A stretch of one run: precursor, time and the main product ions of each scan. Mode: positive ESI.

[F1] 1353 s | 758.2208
281.051,100 / 299.062,74 / 341.018,73 / 149.045,67 / 415.037,59 / 359.029,57 / 221.084,51 / 355.070,44 / 225.043,32 / 344.977,19 / 239.095,16 / 147.066,16 / 429.089,15 / 285.010,15 / 326.966,14 / 184.073,12 / 207.032,10 / 167.056,9 / 475.003,8 / 266.999,7 / 400.985,6 / 223.064,4 / 460.952,3

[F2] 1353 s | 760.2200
281.051,100 / 299.062,72 / 149.045,67 / 417.035,61 / 221.084,58 / 184.073,56 / 283.048,49 / 355.070,48 / 341.018,48 / 415.037,43 / 357.068,40 / 282.052,40 / 343.015,39 / 359.028,38 / 431.087,37 / 301.059,35 / 416.037,33 / 361.026,31 / 300.062,29 / 225.043,28 / 429.088,27 / 356.070,27 / 342.018,25 / 505.106,22 / 360.029,21 / 239.095,19 / 430.090,18 / 147.066,18 / 222.085,15 / 223.080,14 / 151.041,10 / 477.002,10 / 503.108,9 / 207.033,9 / 167.055,8 / 504.108,8

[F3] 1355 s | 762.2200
184.073,100 / 149.045,18 / 638.583,16 / 283.048,14 / 281.051,13 / 343.015,12 / 301.059,11 / 417.035,9 / 221.084,9 / 299.062,9 / 361.026,9 / 282.052,7 / 357.067,7 / 223.081,7 / 300.062,6 / 151.042,6 / 341.017,5 / 342.017,5 / 225.042,5 / 359.030,5 / 418.035,4 / 227.039,4 / 419.032,4 / 360.029,4 / 147.066,4 / 346.974,4 / 284.049,4 / 125.000,4 / 362.026,4 / 150.044,3 / 344.016,3 / 239.095,3 / 222.085,3

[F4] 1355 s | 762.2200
638.550,100 / 183.995,80 / 283.032,56 / 507.031,54 / 505.046,44 / 280.995,38 / 506.033,31 / 282.000,28 / 431.024,25 / 433.049,22 / 432.056,19 / 504.109,16 / 285.020,16 / 300.961,14 / 284.050,13 / 357.121,12 / 429.108,9 / 430.050,8 / 342.989,8 / 417.032,8 / 300.091,8 / 503.044,7 / 299.019,6 / 419.069,6 / 744.771,6 / 359.127,5 / 340.989,5 / 743.727,5 / 344.942,4 / 302.015,4 / 355.158,4 / 356.210,3 / 342.001,3 / 185.138,3 / 358.094,3

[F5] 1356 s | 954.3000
237.079,100 / 238.080,23 / 239.076,19 / 311.097,6 / 163.060,4 / 223.064,4

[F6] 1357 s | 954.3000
905.182,100 / 904.529,19 / 237.046,15 / 683.184,7 / 238.045,5 / 239.085,5 / 903.480,4 / 682.301,4 / 609.246,4

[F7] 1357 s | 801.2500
184.058,100 / 782.633,23 / 185.055,14 / 783.692,7

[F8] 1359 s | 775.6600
183.982,100 / 185.018,27 / 757.613,16 / 186.009,9 / 756.557,6 / 650.613,4

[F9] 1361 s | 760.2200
149.045,100 / 281.051,98 / 299.061,80 / 184.073,65 / 221.084,60 / 341.017,53 / 417.035,50 / 343.016,50 / 359.029,46 / 283.049,45 / 361.026,44 / 301.059,39 / 355.070,39 / 282.051,37 / 225.043,35 / 342.018,31 / 415.035,30 / 357.067,27 / 360.028,25 / 416.037,23 / 300.062,22 / 239.095,21 / 147.066,21 / 356.070,18 / 223.080,16 / 207.032,15 / 431.085,14 / 344.977,13 / 285.008,12 / 167.055,11 / 222.084,11 / 226.042,10 / 430.090,10 / 429.085,9 / 151.041,9 / 227.039,9

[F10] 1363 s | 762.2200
184.073,100 / 638.585,33 / 149.045,25 / 283.048,21 / 294.315,20 / 281.051,18 / 343.016,16 / 417.035,14 / 301.059,13 / 361.026,13 / 299.061,12 / 221.085,12 / 151.042,10 / 357.067,9 / 282.051,9 / 300.062,9 / 225.043,8 / 419.032,8 / 223.080,7 / 147.065,7 / 342.018,7 / 185.077,7 / 341.014,7 / 359.034,6 / 239.096,6 / 356.070,6 / 222.083,6 / 345.009,6 / 344.015,6 / 418.033,5 / 146.982,5 / 360.027,5 / 416.036,5 / 355.070,5 / 167.055,5 / 284.049,4

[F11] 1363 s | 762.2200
638.542,100 / 282.964,37 / 505.095,34 / 507.094,34 / 280.975,28 / 183.951,23 / 281.973,22 / 506.039,20 / 431.002,20 / 294.280,18 / 433.078,17 / 284.018,11 / 432.004,10 / 430.069,10 / 504.153,9 / 284.952,9 / 342.983,8 / 356.971,8 / 341.044,8 / 301.046,8 / 300.030,7 / 416.891,6 / 745.347,6 / 344.985,4 / 358.053,4 / 299.035,4 / 744.606,4 / 185.007,4 / 503.164,4 / 743.497,4 / 341.999,3 / 302.049,3 / 418.957,3 / 344.034,3

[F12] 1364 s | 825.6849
184.014,100 / 807.663,23 / 766.592,15 / 765.772,5

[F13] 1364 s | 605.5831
570.511,100 / 588.535,91 / 346.286,82 / 299.222,73 / 587.774,21 / 569.477,8 / 264.247,8 / 265.244,6 / 587.015,6 / 345.282,5

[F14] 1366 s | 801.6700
183.953,100 / 184.956,21 / 783.594,14 / 782.555,12 / 185.988,4

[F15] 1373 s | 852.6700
184.015,100 / 852.676,59 / 793.609,42 / 185.026,23 / 792.576,22 / 669.610,6 / 186.126,6

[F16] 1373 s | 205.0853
205.086,100 / 163.968,23 / 104.070,11 / 177.091,11 / 182.966,8 / 105.074,7 / 198.934,6 / 173.061,6 / 98.946,6 / 136.884,6

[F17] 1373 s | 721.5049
184.073,100 / 549.305,34 / 413.477,29 / 449.302,29 / 339.102,27 / 400.738,27 / 449.254,26 / 156.196,26 / 195.028,25 / 355.730,25 / 138.076,24 / 294.030,24 / 183.080,24 / 114.858,22

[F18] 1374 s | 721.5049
703.517,100 / 661.425,84 / 704.494,49 / 702.492,33 / 597.566,26 / 686.845,21 / 663.225,17 / 675.452,17 / 439.333,16 / 591.345,14 / 693.653,12 / 685.210,12 / 653.380,12 / 580.713,12 / 371.258,11 / 465.305,11 / 481.347,10 / 255.298,10 / 589.496,10 / 184.011,10 / 686.227,10 / 596.467,10 / 712.673,9 / 665.445,9 / 297.192,9 / 283.316,9 / 617.594,9 / 645.469,9 / 583.352,8 / 689.551,8 / 605.458,8 / 469.315,8 / 478.328,8 / 311.294,8 / 643.693,8 / 652.362,7

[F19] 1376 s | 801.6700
184.045,100 / 185.015,17 / 783.655,13 / 782.645,11 / 186.095,4

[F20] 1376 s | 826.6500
184.073,100 / 185.077,16 / 186.077,5

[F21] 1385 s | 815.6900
184.049,100 / 797.691,30 / 185.033,25 / 186.026,9 / 796.719,6

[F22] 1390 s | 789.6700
184.005,100 / 184.993,19 / 770.577,18 / 771.600,11 / 185.975,4

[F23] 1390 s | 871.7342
812.322,100 / 688.577,60 / 813.544,43 / 853.814,38 / 825.413,35 / 852.830,16 / 835.807,14 / 689.675,11 / 752.601,10 / 526.160,10 / 687.413,8 / 836.743,8 / 538.167,7 / 787.662,6 / 771.334,5 / 776.826,5 / 809.914,5 / 429.014,4 / 633.331,4 / 609.144,4 / 555.672,4 / 268.027,4 / 826.631,3 / 632.427,3

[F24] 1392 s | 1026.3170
977.220,100 / 976.564,26 / 237.039,19 / 755.148,9 / 681.259,4 / 311.075,4

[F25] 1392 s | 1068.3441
1013.576,100 / 1012.626,97 / 956.855,23 / 552.515,10 / 764.686,8 / 1047.732,8 / 969.942,7 / 698.740,7 / 651.534,6 / 1051.578,6 / 980.959,5 / 583.620,4 / 811.862,4 / 936.672,4 / 991.872,3

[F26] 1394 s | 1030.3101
237.079,100 / 239.076,39 / 238.080,37 / 240.077,7 / 163.061,5 / 311.099,5 / 223.062,5 / 313.095,3

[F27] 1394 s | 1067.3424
1012.566,100 / 956.631,37 / 1011.679,37 / 955.455,17 / 701.686,6 / 1013.302,6 / 799.706,4 / 1007.947,4 / 900.325,4 / 1016.028,3 / 894.446,3

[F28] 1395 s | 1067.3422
1011.515,100 / 955.579,34 / 1049.091,10 / 895.856,7 / 1049.742,6 / 881.785,5 / 479.430,5 / 979.830,5 / 283.232,4 / 850.861,3

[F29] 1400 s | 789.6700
184.039,100 / 185.032,23 / 771.623,21 / 186.038,6 / 770.656,6

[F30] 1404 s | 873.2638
813.718,100 / 854.703,73 / 814.593,64 / 855.650,63 / 689.668,51 / 835.570,50 / 710.537,38 / 826.758,27 / 864.497,27 / 827.721,27 / 843.732,27 / 856.895,22 / 692.661,20 / 798.530,17 / 863.505,17 / 812.599,15 / 297.169,15 / 687.760,12 / 645.611,12 / 599.303,11 / 836.831,10 / 742.554,8 / 504.285,7 / 834.580,6 / 685.441,6 / 796.636,5 / 786.063,5 / 693.471,5 / 610.662,5 / 799.741,4 / 688.381,4 / 694.407,4 / 313.284,4 / 531.553,3 / 550.209,3 / 662.469,3

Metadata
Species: Homo sapiens
Mass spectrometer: LTQ Velos ETD
Run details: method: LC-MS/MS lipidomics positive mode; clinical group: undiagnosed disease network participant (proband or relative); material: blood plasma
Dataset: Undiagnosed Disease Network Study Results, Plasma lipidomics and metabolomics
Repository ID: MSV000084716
